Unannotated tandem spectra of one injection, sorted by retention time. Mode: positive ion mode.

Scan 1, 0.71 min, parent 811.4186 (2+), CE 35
736.5681:100 680.0899:74 1164.4733:25 722.6769:19 666.4711:18 737.4520:17 788.0949:16 1165.4883:16 1221.4558:11 680.9535:11 665.7832:10 1222.4902:10 1065.4552:9 793.0859:9 727.7081:6 1066.4556:6 994.3965:5 793.9973:5 308.2356:4 1166.4524:4 723.4971:4 995.4722:3

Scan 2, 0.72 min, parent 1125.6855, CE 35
1067.5773:100 1107.5046:35 1066.7356:28 996.5928:7 1039.5239:6 1068.6260:6 1065.7203:3 865.4611:3 1097.8499:3 995.5496:3 1063.6963:2 950.7015:2 864.4629:2 1108.6409:2 1038.6479:1 1097.0483:1 768.4492:1 949.7104:1

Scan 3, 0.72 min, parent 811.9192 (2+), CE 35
737.4894:100 736.7919:95 680.9219:63 680.1285:62 723.0720:35 1166.4781:24 1165.5181:22 666.5016:19 788.6500:18 1223.5281:13 1066.3992:13 793.6400:11 1222.5565:10 1164.4264:10 1067.2795:8 728.5208:7 1065.3193:7 681.8154:6 794.4466:6 994.4935:6 658.4628:6 1221.5986:6

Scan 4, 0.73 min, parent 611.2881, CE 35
449.1929:100 398.2166:83 448.1671:45 397.2384:41 578.1772:27 450.2039:19 195.1394:17 399.1990:13 437.1033:12 366.2311:12 369.2063:9 196.2187:7 365.2244:6 436.1642:6 236.1429:5 579.3377:5 593.3063:4 368.1496:4 237.1853:4 337.3125:3 367.2139:3 592.3079:2

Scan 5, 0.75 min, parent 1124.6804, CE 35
1066.5581:100 1065.5676:96 1106.5726:28 1105.6053:21 994.6016:10 995.5991:9 1038.6005:6 1037.6045:6 1067.5229:4 863.4595:4 864.4395:4 1095.5671:3 1096.5945:3 1062.7124:3 949.5457:3 948.5641:2 898.4930:2 1061.6338:2 1107.5208:2 899.5063:2 1078.6016:1 881.5027:1

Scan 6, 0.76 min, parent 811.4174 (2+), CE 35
680.0435:100 736.9677:79 736.3137:74 666.1011:32 1164.4944:27 722.6248:21 1165.4460:21 681.0186:15 788.5628:14 1221.3901:13 787.9236:11 1065.4709:11 1222.4847:10 793.0731:9 1066.5005:8 727.7826:8 793.9954:7 666.9017:7 994.3646:6 995.4456:6 308.1661:6 723.5092:5

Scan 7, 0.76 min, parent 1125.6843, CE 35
1067.5764:100 1066.7860:70 1107.5723:34 1065.9471:12 1106.6556:12 996.5197:11 1039.6050:6 995.4661:6 1068.5286:5 1097.5486:5 865.4995:4 864.4786:4 1038.6166:3 1063.7108:2 968.5405:2 899.4005:2 1096.6255:2 950.6848:2 949.3303:2 1062.6587:2 900.4878:1 1108.6243:1

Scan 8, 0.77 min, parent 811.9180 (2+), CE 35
737.4608:100 680.6100:92 736.7019:47 723.4554:31 1165.6357:26 788.9305:24 1166.5342:20 666.9064:20 1067.3376:16 681.6076:16 666.2211:13 1222.1063:12 794.0009:11 1164.6558:11 722.5705:11 1223.5950:10 728.1431:8 1222.7881:7 738.3193:6 1065.3949:6 1224.4062:6 1068.3669:5

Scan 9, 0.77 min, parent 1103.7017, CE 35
667.2703:100 666.3479:87 1085.5884:53 665.4818:52 486.5128:32 1044.7590:27 608.3269:22 648.2886:22 647.3240:21 485.2845:20 1045.4885:20 835.2443:18 649.4205:18 607.4127:17 340.0341:17 339.3452:16 579.5873:14 893.9965:14 514.3201:14 990.1006:14 609.2068:12 861.4529:11

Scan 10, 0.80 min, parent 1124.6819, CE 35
1066.6171:100 1065.7927:34 1106.6064:27 995.5251:10 1067.5945:8 1038.5560:7 1105.7073:6 1096.5592:4 864.4529:3 1107.6398:3 994.5034:3 1062.6837:2 949.5089:2 899.5149:2 863.7308:2 1037.4661:2 882.4949:1 768.4155:1

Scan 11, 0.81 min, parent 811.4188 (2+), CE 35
736.6189:100 680.4610:52 679.7473:26 666.1824:24 737.4599:19 1165.4968:16 1164.4532:14 722.6656:14 788.4578:12 1222.4684:10 1221.4685:8 1066.3860:8 793.1660:6 787.7120:5 1166.5660:5 723.4871:5 1065.3809:5 727.6863:4 794.0091:4 667.0380:4 995.3813:3 994.3669:3

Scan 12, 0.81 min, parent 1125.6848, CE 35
1067.5681:100 1066.5513:32 1107.6454:27 1106.7933:9 996.5774:7 1039.6301:6 1068.5291:6 995.6208:4 1097.6982:3 865.4731:3 950.5999:2 864.4917:2 968.6327:2 1038.5049:2 1108.6621:1 900.2439:1 900.8884:1 949.5181:1

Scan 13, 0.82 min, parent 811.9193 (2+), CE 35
736.7908:100 680.2389:71 737.4962:38 681.0005:26 666.2433:23 1165.4640:22 788.5679:21 723.1279:19 1222.5465:12 1164.4764:11 1066.3813:10 793.5771:9 667.1174:9 1166.4828:9 1221.6689:7 728.5629:6 995.4852:5 1223.5259:5 794.4863:5 727.8320:5 1065.4014:5 722.5138:4

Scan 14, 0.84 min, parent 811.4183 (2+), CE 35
736.5709:100 680.5396:43 679.8276:36 666.1100:24 722.6526:18 1164.4347:17 737.4391:16 788.1520:15 1165.4969:14 1221.5519:12 1065.4329:10 1222.5186:8 793.5472:7 727.5916:5 1066.4335:5 723.5073:5 994.3620:4 1166.5989:4 666.9543:4 995.4712:3 308.2046:3 789.0260:3

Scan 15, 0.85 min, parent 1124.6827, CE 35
1066.5720:100 1065.5702:42 1106.6318:25 995.5291:9 1038.5398:8 1105.6497:8 1067.5525:6 994.5310:3 864.5250:3 1096.6279:3 863.4752:2 899.5334:2 949.5503:2 1037.5034:2 1107.6643:2 1062.5978:2 898.4900:1 912.4937:1 967.5619:1 948.6705:1 1078.5801:1 977.5049:1

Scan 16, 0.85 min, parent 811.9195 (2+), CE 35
736.6564:100 737.4032:67 680.2299:62 680.9911:37 1165.4404:30 722.9537:28 788.2383:23 666.1915:21 1222.4833:15 666.9262:15 788.9279:13 1166.4813:12 1066.3336:12 793.7533:10 1164.4752:10 1223.4446:9 728.2183:9 995.4898:6 1065.3829:5 994.7005:5 308.1962:5 1221.5405:5

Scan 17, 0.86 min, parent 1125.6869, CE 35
1067.5913:100 1066.7209:74 1107.6173:33 1106.6078:16 1065.9988:15 996.5784:10 1039.6251:7 995.6256:7 1068.6008:7 1038.5229:5 1097.7227:4 865.4133:3 864.4164:3 1063.6876:2 1108.5929:2 949.7126:2 950.5839:2 994.6055:2 1096.6216:1 913.5691:1 768.4772:1 769.5350:1

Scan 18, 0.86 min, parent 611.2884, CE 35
449.2166:100 398.2239:80 448.2022:44 397.1833:36 578.1678:25 450.2809:21 399.2630:17 437.2111:13 366.2205:13 195.0893:13 369.1614:8 436.2598:8 236.1108:7 365.2120:7 579.1995:7 196.1693:7 368.1528:6 237.2090:5 367.1798:5 337.2129:4 593.2094:3 435.3303:3

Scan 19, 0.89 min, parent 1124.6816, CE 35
1066.5347:100 1065.5552:52 1106.5779:28 1105.5663:11 995.5348:10 1067.5599:7 1038.5979:6 994.5229:5 864.5566:4 863.3756:3 1096.5938:3 1037.5962:3 949.6819:2 1062.6257:2 899.4386:2 1095.5094:2 898.4513:2 948.5912:2 1107.7424:2 882.5956:1 967.6219:1

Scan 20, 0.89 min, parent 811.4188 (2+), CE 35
736.5693:100 680.4609:56 679.6719:43 666.0689:23 1164.4661:22 788.1352:21 737.4611:20 722.6458:20 1165.5071:17 1222.5093:13 1221.4535:10 793.5015:10 1065.3530:9 727.6276:9 1066.4006:8 666.9332:6 994.3848:5 1166.4543:4 995.5471:4 308.1557:4 723.4715:4 789.0651:4

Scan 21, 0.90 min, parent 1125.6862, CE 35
1067.4629:100 1107.5420:29 996.6349:8 1039.6375:5 1068.6621:4 865.5988:3 1097.7122:3 1108.5438:3 950.5988:2 1065.9618:2 1063.6451:2 995.6564:2 864.5317:1 1079.6201:1 882.6411:1

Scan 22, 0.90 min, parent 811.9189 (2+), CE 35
736.9946:100 680.2283:38 681.0101:29 1165.4880:14 666.1789:13 788.5844:12 737.9597:12 722.7669:10 1166.4771:9 723.4762:9 666.9459:9 1222.4474:8 793.6955:8 1164.4392:7 1223.4344:7 728.1163:6 1066.4286:6 1067.4294:4 1065.5593:4 794.5715:4 1221.4767:4 995.4097:3

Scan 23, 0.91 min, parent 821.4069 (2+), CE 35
1226.4088:100 1246.5692:84 668.4033:71 804.0928:48 1133.3735:47 724.9045:39 1227.3785:39 733.4225:36 676.8532:36 682.3348:34 1170.5056:33 1169.2578:32 478.4140:31 396.2952:29 1134.4916:28 962.4916:27 648.3202:24 701.8830:24 577.1621:22 739.0805:21 726.7222:19 683.0018:18

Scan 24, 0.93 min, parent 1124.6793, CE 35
1065.5844:100 1066.5618:87 1106.5873:23 1105.5735:22 994.5120:10 995.5319:8 1037.5514:5 1038.5836:5 863.4965:4 1067.5175:3 864.4991:3 1095.5684:3 1096.6149:3 898.5387:3 948.6191:2 949.5565:2 881.4916:2 1061.6523:1 1062.7854:1 899.5997:1 785.4369:1 767.4995:1

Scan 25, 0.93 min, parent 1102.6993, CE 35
666.3617:100 665.3568:79 1084.4761:48 648.3070:35 1044.3025:29 486.3486:20 647.2336:15 607.0891:13 892.2539:13 485.3499:12 608.2825:11 339.1806:11 971.3707:10 504.1540:8 893.2223:7 505.1293:7 487.0869:6 875.4476:6 515.2213:5 357.2847:5 989.4354:5 598.4949:4

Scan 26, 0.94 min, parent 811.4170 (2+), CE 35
736.5792:100 680.0516:70 666.0689:21 788.1455:19 1164.4297:18 737.4626:18 1165.4662:16 722.6677:16 680.9435:11 1221.4877:9 1222.5425:8 1065.3306:7 727.6573:7 793.6236:7 1066.4076:5 1166.4363:5 666.9860:5 723.5125:5 994.3909:4 792.8882:4 308.2223:4 788.9334:4

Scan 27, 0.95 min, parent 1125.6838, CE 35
1067.5894:100 1066.7266:27 1107.5530:27 996.5397:6 1068.5566:6 1039.5647:5 995.7332:4 865.5535:3 1106.7556:3 1097.6062:2 900.4938:2 950.7260:2 864.5494:2 1108.5955:2 1038.8524:1 949.4878:1 1063.7764:1 1065.3350:1 1105.8198:1

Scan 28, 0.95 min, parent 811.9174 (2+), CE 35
736.9783:100 680.1418:47 680.8337:31 1165.5182:19 723.1072:17 666.2242:16 666.9111:12 788.9766:10 1166.4651:10 1222.5006:10 1164.5251:10 737.9124:9 788.2751:9 1066.4093:7 1223.4604:6 793.5721:6 728.0026:6 681.5453:6 1065.3492:5 995.4270:4 1067.4719:4 1221.5957:4

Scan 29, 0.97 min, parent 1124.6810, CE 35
1066.6407:100 1065.9862:47 1106.6125:32 995.5576:11 1067.6746:10 1038.6520:7 1105.6990:6 864.4528:4 1096.5873:4 994.4801:3 1107.5095:3 1062.6626:3 949.4945:3 899.6415:2 967.4821:2 1037.7809:2 863.3975:1 1078.3503:1 882.5645:1 768.5085:1 853.0753:1

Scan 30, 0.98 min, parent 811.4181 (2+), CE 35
736.5273:100 680.0488:75 1164.4717:22 722.6024:18 737.4418:16 788.1031:16 1165.5670:15 666.5438:14 665.7736:14 680.9489:12 1221.4924:10 1065.4912:9 1222.5065:9 793.0407:7 1066.4506:6 727.6153:5 1166.4810:5 994.3730:5 723.4588:4 794.0000:4 308.2166:3 788.9578:3

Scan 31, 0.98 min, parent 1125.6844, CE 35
1067.6228:100 1107.6626:27 1066.7474:19 1107.0537:9 996.5288:8 1068.6252:6 1039.6340:5 1065.9044:4 865.4589:3 995.5530:3 1097.7014:3 1038.8677:2 1063.6292:2 950.5302:2 864.5880:2 1108.7092:2 968.4348:2 1097.0753:1 900.7205:1 854.4777:1

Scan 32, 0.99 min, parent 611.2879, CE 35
449.1948:100 398.1986:79 448.2034:41 397.2346:34 578.1650:28 195.1528:16 450.2098:16 366.2155:13 399.2839:12 437.1450:11 196.1954:9 369.1933:8 579.3075:7 236.1228:6 365.2274:6 368.2003:5 436.1780:5 593.2998:4 237.2310:4 367.2009:3 174.1539:3 435.3897:3

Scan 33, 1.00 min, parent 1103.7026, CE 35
666.3331:100 667.3232:89 1045.1865:49 1085.5942:44 665.4176:36 648.2753:19 486.2375:18 894.0273:18 647.1958:15 608.3104:14 649.1063:14 487.2508:11 339.1218:11 972.4799:11 990.3835:10 609.3779:10 638.0763:7 392.3540:6 456.1503:6 485.3209:5 745.6451:5 861.1564:5

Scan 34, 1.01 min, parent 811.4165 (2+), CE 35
736.5727:100 680.0682:71 666.0939:22 1164.5126:22 737.4249:18 788.0839:15 1165.4741:14 723.0565:12 680.9725:12 1221.5061:11 1065.4448:10 1222.5571:8 793.1988:8 722.3442:8 727.7601:7 1066.3984:6 1166.4348:5 994.4151:5 793.9772:4 666.9130:4 995.4367:3 308.1917:3

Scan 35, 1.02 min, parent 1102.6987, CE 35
666.2375:100 665.2825:53 1084.4897:46 648.1140:26 647.1801:24 1044.4739:23 486.2033:14 485.3223:10 608.4227:10 892.2173:8 1043.7722:7 893.0690:6 607.2965:6 989.4502:6 971.5437:6 339.1602:5 487.1995:5 503.9815:4 714.5131:4 860.3713:4 373.3497:3 875.2045:3

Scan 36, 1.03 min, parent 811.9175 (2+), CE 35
736.9685:100 680.1875:50 680.9564:27 788.6000:20 666.5229:20 1165.4623:19 1166.4653:12 737.8974:12 722.7319:12 1222.5372:10 1164.4067:9 1066.4307:9 723.5014:9 728.1237:7 1223.5221:6 793.6943:5 1065.5459:4 665.7658:4 1221.6125:4 1067.4626:4 308.1338:4 995.4067:3

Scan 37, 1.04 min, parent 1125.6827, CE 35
1067.5558:100 1066.5225:47 1107.6475:31 1106.6285:10 996.6611:7 995.6143:6 1039.6279:6 1065.8103:5 1068.6118:5 864.4465:4 1097.6754:4 1038.5450:3 865.5045:3 1063.6074:3 1108.7113:2 899.6569:2 1096.5277:2 950.6041:1 949.5693:1 1062.6475:1 968.5435:1 882.6498:1

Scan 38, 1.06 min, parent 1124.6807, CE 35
1066.5321:100 1106.6042:28 1065.5870:27 995.5439:10 1067.6511:8 1105.6638:7 864.4315:5 1038.5480:5 1096.5342:4 994.4998:3 1107.6749:2 949.4492:2 899.6116:2 1037.8713:2 863.2605:2 1062.5519:1 1078.4677:1 967.6479:1

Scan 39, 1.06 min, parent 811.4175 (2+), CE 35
736.6375:100 680.0964:66 722.6457:23 737.4680:22 666.1071:20 1165.5498:18 681.0695:18 1164.5414:17 788.1588:16 1066.4006:9 1221.5479:8 1222.5062:8 793.9211:8 1065.3729:8 727.6828:7 1166.4841:7 793.1411:6 788.9976:5 723.4461:4 728.6265:4 667.0767:3 308.2912:3

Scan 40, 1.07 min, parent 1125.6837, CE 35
1067.5520:100 1066.4880:76 1107.5988:27 1106.6104:15 996.5308:7 995.5619:7 1039.5999:7 1068.5498:4 1038.5834:4 1097.6600:3 864.5024:3 865.4161:3 899.5536:2 1096.6259:2 949.5396:2 950.6007:2 1105.9397:1 769.4667:1 900.4999:1 882.4684:1 994.3798:1 1108.5236:1

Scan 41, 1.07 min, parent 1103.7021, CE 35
666.2161:100 667.2244:71 1085.5203:42 649.3318:24 1045.5156:24 665.2465:21 648.2877:18 608.1564:13 339.0954:12 972.3350:11 487.2128:10 485.3952:8 486.2787:8 990.3792:8 876.3093:6 647.2050:6 1044.5310:5 835.3628:5 877.3190:5 515.5089:4 340.3116:4 609.1250:3

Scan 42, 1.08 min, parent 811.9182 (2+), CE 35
736.7783:100 737.4547:77 680.1649:77 680.9846:48 723.2233:28 1165.5005:26 666.1840:22 666.9476:18 1166.4626:17 788.9153:17 1164.5720:16 1222.5471:16 793.6276:11 788.1880:11 728.5090:10 1223.4520:10 1066.4679:9 794.4445:9 1221.5712:7 1067.4961:7 727.6801:7 995.4009:6

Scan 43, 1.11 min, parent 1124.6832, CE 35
1066.5784:100 1065.5709:39 1106.6039:23 995.5649:9 1105.6530:8 1067.6545:8 1038.5410:6 1096.5850:5 994.4985:3 864.4338:3 949.5853:3 1107.5515:2 899.6982:2 863.4125:2 1037.4910:1 1062.6177:1 1039.6614:1 967.7024:1

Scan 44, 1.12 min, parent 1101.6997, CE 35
665.2093:100 647.3501:22 1043.3246:20 1083.4844:18 485.2769:15 486.2720:12 607.3676:10 391.1889:5 632.2743:5 339.1731:5 892.4292:5 891.6484:5 970.3268:5 745.2130:4 988.4276:4 514.2854:4 859.4652:2 536.2865:2 833.3514:2 637.3706:2 598.3750:2 357.1003:2

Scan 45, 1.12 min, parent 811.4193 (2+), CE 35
736.6207:100 680.0438:69 737.3185:23 666.0433:20 1164.4540:17 1165.5171:17 722.5477:16 680.8882:15 788.1317:13 727.9503:11 1065.4497:10 1222.5208:9 1221.5251:8 1066.4464:7 723.4318:6 793.1403:6 308.3410:5 788.8299:5 1166.4209:5 666.8188:5 994.2956:4 995.3563:4

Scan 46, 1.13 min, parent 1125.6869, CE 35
1067.5911:100 1107.6465:26 1066.7339:25 996.6021:7 1039.6539:6 1068.6449:6 1106.9075:5 1097.6603:4 995.8698:3 865.5172:3 1065.8884:3 900.5984:3 1063.7288:2 1108.5349:2 950.6122:2 864.4122:2 1038.7656:1 913.5602:1 821.5067:1 883.3895:1 968.5525:1

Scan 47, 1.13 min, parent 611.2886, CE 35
449.1951:100 398.2362:78 448.1765:46 397.2257:37 578.2192:24 450.1912:18 195.1261:17 399.3171:16 437.1500:12 366.2612:11 196.1879:8 236.1289:7 369.1603:6 579.3510:6 365.2141:6 436.3460:6 593.1973:4 368.3455:4 367.2120:4 174.2027:3 237.1717:3 381.2455:3

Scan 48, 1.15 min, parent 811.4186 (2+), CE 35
736.7032:100 680.2146:83 737.4518:54 1165.4884:38 723.0076:29 666.1265:27 1164.4131:18 1222.4685:14 793.8894:14 1066.4437:13 680.8641:11 788.4008:11 1166.4003:11 728.5184:9 1221.6312:8 727.7195:8 1065.4146:7 995.4872:6 1223.4800:6 681.6004:5 308.2564:4 666.9376:4

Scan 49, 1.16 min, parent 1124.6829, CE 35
1066.5447:100 1106.5952:30 1065.6511:16 1067.6344:9 1038.6592:8 995.6888:6 864.4875:4 1096.5431:4 994.7585:3 899.5217:3 949.7671:2 1062.6880:2 863.3998:2 1107.7532:1 857.4976:1

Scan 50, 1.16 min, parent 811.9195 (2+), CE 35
736.7271:100 737.4521:74 680.5788:73 1165.5765:27 788.4780:23 666.1789:21 679.9167:20 1166.4900:18 666.9413:16 722.7797:16 723.5147:15 1222.4636:15 681.3925:13 1223.4927:11 1164.4543:11 793.6865:10 728.3864:10 1066.4829:9 1221.5117:7 794.6362:7 1065.5712:7 1067.3444:6

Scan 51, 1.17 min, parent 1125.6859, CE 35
1067.6216:100 1066.7369:37 1107.5613:31 996.5208:9 1068.6191:8 1039.5378:6 1065.7471:5 1106.5630:5 865.3757:5 995.5488:4 1097.6904:4 950.1721:3 1063.6965:3 864.3403:2 883.4122:2 1096.7095:1 1038.6183:1 899.6250:1 900.4852:1

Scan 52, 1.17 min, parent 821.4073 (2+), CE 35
682.4470:100 668.4437:49 1169.4012:46 1226.3528:44 803.9152:36 725.0440:36 1227.4022:30 1246.6376:29 478.2336:25 669.2029:25 583.2781:21 690.8640:21 799.2299:21 1133.6514:20 739.0493:19 733.8290:16 396.1133:16 659.8984:15 804.9074:15 1170.4368:15 1209.5270:15 648.4769:14

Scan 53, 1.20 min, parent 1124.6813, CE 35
1066.5514:100 1065.5771:62 1106.5962:26 1105.5811:14 995.5157:8 1038.5327:6 994.5029:6 1067.5386:4 864.4872:3 863.3899:3 1037.5555:3 949.5159:2 1062.6611:2 1096.5781:2 1095.5315:2 898.4236:2 899.5465:2 1061.6138:1 1107.5908:1

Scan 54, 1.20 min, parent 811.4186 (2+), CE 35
736.5683:100 680.5308:44 679.7731:39 666.0630:23 1164.5046:21 737.4479:16 1165.4355:14 723.0567:12 787.8746:12 1221.5052:11 788.4963:9 722.2794:9 1222.4951:8 1065.3986:8 793.2278:8 727.6358:7 1066.4481:5 994.3294:5 1166.4536:5 794.0638:4 666.9197:3 308.2303:3

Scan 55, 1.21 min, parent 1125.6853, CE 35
1067.5851:100 1066.6464:51 1107.6273:29 1106.6495:13 1065.9995:9 996.5542:7 995.5601:7 1068.4829:5 1039.5818:5 1038.6150:4 864.2400:4 1097.5537:4 950.5756:2 899.6594:2 1096.5554:2 1108.7031:2 865.3914:2 1063.6333:2 949.6288:2 1062.7744:2 967.7194:1 769.4647:1

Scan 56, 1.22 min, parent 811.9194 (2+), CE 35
680.4417:100 736.7089:89 737.4771:85 1165.4312:27 788.7141:24 666.9015:23 1166.4027:21 666.1094:20 723.5307:19 722.7230:15 681.4577:14 1222.4327:14 1223.3821:12 1066.4832:12 793.6773:11 1164.5425:8 727.9690:8 995.4979:7 1067.3921:6 1065.4607:5 794.7285:5 1221.4528:5

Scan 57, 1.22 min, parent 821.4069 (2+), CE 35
682.3243:100 1226.4233:73 668.4845:53 1246.6184:51 677.0020:45 1169.3923:44 693.5424:39 1227.6005:39 733.3845:37 1133.4182:36 803.9544:35 1070.3113:31 799.1418:30 1134.2798:29 577.2575:27 673.7073:27 962.5220:25 583.4853:24 396.5386:23 1141.4315:23 702.0532:21 1170.3585:20

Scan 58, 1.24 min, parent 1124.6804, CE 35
1066.5482:100 1065.5806:57 1106.5896:27 1105.5591:13 995.4795:8 1038.5559:6 1067.5609:6 994.5521:5 1037.5815:3 864.3911:3 1096.5300:3 863.4670:3 1095.5596:3 949.6095:2 899.4686:2 1062.6561:2 948.5839:2 898.4861:1 1107.6477:1 882.5387:1 881.4148:1 967.6630:1

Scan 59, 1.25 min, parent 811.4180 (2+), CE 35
680.0699:100 737.0627:87 736.3655:83 666.0484:34 788.2056:30 1164.4680:29 1165.4921:29 722.7642:26 680.8730:21 793.5263:17 1222.4674:16 1221.4684:14 1066.3750:12 1065.3657:12 788.9791:11 681.4898:9 1166.5261:8 308.2985:8 995.3293:7 727.5875:6 723.6317:5 737.9753:5

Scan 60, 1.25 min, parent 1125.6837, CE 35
1067.6198:100 1066.6565:35 1107.5844:28 996.5879:8 1106.7800:7 1068.5654:6 1039.5447:6 995.8191:6 1097.6903:3 865.4614:3 1108.6809:2 1038.7006:2 1063.6221:2 864.5363:2 900.5791:2 857.5490:1 994.9481:1 950.5845:1 769.5197:1

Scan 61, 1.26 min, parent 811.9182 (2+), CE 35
736.7455:100 680.2643:75 737.4533:51 681.0303:32 1165.5085:24 666.2557:23 788.5247:22 722.8098:19 1222.4910:15 1066.4519:12 793.5606:12 667.0295:11 1166.4484:11 1164.4978:11 723.5438:11 1223.5405:7 1065.4374:6 995.4130:6 1067.4197:5 1221.4907:5 728.4051:5 727.7466:4

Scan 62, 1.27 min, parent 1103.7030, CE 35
666.2151:100 667.1389:91 1085.6139:55 648.3337:37 665.0950:34 1045.3151:33 649.3392:22 485.3192:16 647.5104:16 486.2192:12 608.3588:12 487.1738:11 893.4762:9 607.3981:8 972.4396:7 516.3470:6 504.1245:6 505.2292:6 892.3480:5 877.3533:5 609.4542:4 875.3239:4

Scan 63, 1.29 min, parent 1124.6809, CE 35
1066.5326:100 1065.5508:51 1106.6045:29 1105.5852:10 995.6169:7 1038.6389:6 994.7084:5 1067.5525:5 864.4967:3 1096.6084:3 949.5647:3 1037.7141:3 898.4390:2 899.5774:2 863.5302:2 1095.5325:2 948.5557:2 1062.6387:2 1107.6947:1 882.4800:1 967.5062:1 881.3317:1

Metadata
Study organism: Spinacia oleracea
Instrument: LTQ-FT (Thermo Fisher Scientific)
Sample: organism: Spinacia oleracea; treatment: no film; cultivar: Wasesaradaakari; tissue: leaf
